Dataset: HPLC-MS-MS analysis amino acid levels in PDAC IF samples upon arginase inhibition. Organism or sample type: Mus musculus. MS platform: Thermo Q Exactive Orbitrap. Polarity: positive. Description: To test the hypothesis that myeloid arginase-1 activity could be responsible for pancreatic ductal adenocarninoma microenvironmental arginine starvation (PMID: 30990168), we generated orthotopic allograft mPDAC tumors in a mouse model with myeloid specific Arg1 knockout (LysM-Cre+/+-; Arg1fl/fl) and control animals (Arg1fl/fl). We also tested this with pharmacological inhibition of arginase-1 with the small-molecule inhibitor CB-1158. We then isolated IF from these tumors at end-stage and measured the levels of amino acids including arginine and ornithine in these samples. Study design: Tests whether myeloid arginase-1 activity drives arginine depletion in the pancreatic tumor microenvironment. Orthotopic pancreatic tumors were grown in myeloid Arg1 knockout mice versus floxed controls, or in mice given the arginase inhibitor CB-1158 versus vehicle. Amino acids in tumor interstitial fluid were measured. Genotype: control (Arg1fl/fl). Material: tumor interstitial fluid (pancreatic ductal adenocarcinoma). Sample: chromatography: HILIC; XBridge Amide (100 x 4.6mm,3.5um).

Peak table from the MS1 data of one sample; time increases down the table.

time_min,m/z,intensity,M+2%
7.55,91.1068,2.6e5,-
7.55,158.1648,2.2e5,-
7.55,126.0548,1.5e5,-
7.55,91.1131,1.3e5,-
7.55,74.0866,1.1e5,-
7.55,221.0917,8.3e4,-
7.55,116.8908,6.0e4,-
7.55,249.9980,6.0e4,-
7.55,400.3271,5.9e4,-
7.55,324.0583,5.7e4,-
7.55,257.0150,5.6e4,-
7.55,227.2224,5.2e4,-
7.55,271.0961,4.4e4,-
7.55,147.1126,4.1e4,-
7.55,135.1097,3.6e4,-
7.57,129.1385,7.5e5,-
7.57,176.0656,6.9e5,-
7.57,260.0527,3.7e5,-
7.57,208.0133,3.0e5,-
7.57,112.1120,1.6e5,-
7.57,198.9740,1.5e5,-
7.57,155.0103,1.5e5,-
7.57,230.9217,1.2e5,-
7.57,210.2666,1.2e5,-
7.57,168.9486,9.4e4,-
7.57,177.9875,8.4e4,-
7.57,162.0136,8.2e4,-
7.57,297.0332,7.5e4,-
7.57,198.0528,6.1e4,-
7.57,82.0262,5.9e4,-
7.57,121.0396,5.5e4,-
7.57,188.1754,5.3e4,-
7.57,274.0426,5.1e4,-
7.57,73.0759,3.7e4,-
7.60,211.2729,7.2e5,-
7.60,215.0304,3.7e5,-
7.60,214.9478,2.7e5,-
7.60,192.1016,2.2e5,-
7.60,223.2728,1.5e5,-
7.60,122.9244,1.3e5,-
7.60,199.9987,1.2e5,-
7.60,152.9748,9.2e4,-
7.60,106.9505,9.2e4,-
7.60,154.2153,7.5e4,-
7.60,217.0286,5.8e4,-
7.60,185.0210,4.6e4,-
7.60,246.0957,4.3e4,-
7.60,137.1070,3.9e4,-
7.60,257.0531,3.0e4,-
7.62,166.9505,6.7e5,-
7.62,156.0639,2.4e5,-
7.62,190.1546,1.6e5,-
7.62,322.0539,1.4e5,-
7.62,179.0482,1.2e5,-
7.62,65.0193,1.2e5,-
7.62,222.0968,9.8e4,-
7.62,224.1125,9.7e4,-
7.62,286.2482,7.5e4,-
7.62,127.1229,6.9e4,-
7.62,195.1125,5.8e4,-
7.62,218.0333,5.4e4,-
7.64,284.0984,3.8e5,-
7.64,102.0548,3.4e5,-
7.64,216.1703,3.2e5,-
7.64,140.0016,3.1e5,-
7.64,94.9295,2.4e5,-
7.64,204.0866,1.7e5,-
7.64,199.0387,1.7e5,-
7.64,219.0971,1.6e5,-
7.64,183.1581,1.3e5,-
7.64,138.1051,1.2e5,-
7.64,289.9420,9.5e4,-
7.64,75.0568,7.6e4,-
7.64,184.1806,7.2e4,-
7.64,260.0441,6.9e4,-
7.64,108.0807,5.7e4,-
7.67,104.0527,5.0e5,-
7.67,140.0442,2.7e5,-
7.67,151.0577,1.9e5,-
7.67,107.0652,1.8e5,-
7.67,273.9680,1.5e5,-
7.67,200.9965,1.3e5,-
7.67,117.4892,1.2e5,-
7.67,157.0642,1.2e5,-
7.67,313.9863,8.9e4,-
7.67,300.1197,8.9e4,-
7.67,90.9765,8.8e4,-
7.67,118.0663,7.7e4,-
7.67,118.1068,7.4e4,-
7.67,282.0386,7.2e4,-
7.67,139.9144,6.6e4,-
7.67,258.1697,5.0e4,-
7.67,199.0326,4.9e4,-
7.67,365.1560,4.4e4,-
7.67,232.9796,4.2e4,-
7.67,186.1485,3.8e4,-
7.69,209.9957,6.9e5,-
7.69,194.0219,5.8e5,-
7.69,231.9834,5.5e5,-
7.69,157.0712,5.5e5,-
